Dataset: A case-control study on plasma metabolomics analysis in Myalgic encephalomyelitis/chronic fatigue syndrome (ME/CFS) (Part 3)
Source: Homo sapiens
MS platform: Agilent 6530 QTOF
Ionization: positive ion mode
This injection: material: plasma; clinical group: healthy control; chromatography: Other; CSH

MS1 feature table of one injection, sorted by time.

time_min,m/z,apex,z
11.07,860.803,4.2e3,-
11.07,524.882,2.4e3,-
11.07,1574.423,3.1e3,-
11.07,1572.424,2.5e3,-
11.08,917.831,1.2e4,-
11.08,976.914,6.7e3,1
11.08,138.126,4.0e3,-
11.08,1024.924,3.7e3,1
11.08,338.092,3.4e3,-
11.08,467.244,2.5e3,-
11.08,834.785,2.4e3,1
11.10,159.027,3.1e3,-
11.11,300.148,4.8e3,-
11.11,1573.426,3.1e3,-
11.11,265.143,3.1e3,-
11.11,1575.425,2.9e3,-
11.11,450.352,2.8e3,-
11.11,275.277,2.5e3,-
11.12,200.075,2.4e3,-
11.12,338.094,4.7e3,-
11.12,230.138,2.7e3,-
11.12,283.261,2.6e3,-
11.13,167.151,2.4e3,-
11.14,508.863,2.3e3,-
11.15,136.065,3.5e3,-
11.15,352.251,3.2e3,-
11.15,134.103,2.9e3,-
11.15,924.010,2.9e3,-
11.16,1013.928,3.5e3,-
11.16,390.282,2.5e3,-
11.16,352.107,2.5e3,-
11.17,256.821,3.0e3,-
11.17,254.826,3.0e3,-
11.17,533.900,2.7e3,-
11.17,135.084,7.1e3,-
11.17,242.223,5.0e3,-
11.17,440.217,4.7e3,-
11.17,464.377,4.6e3,-
11.17,250.989,2.4e3,-
11.18,196.864,3.4e3,-
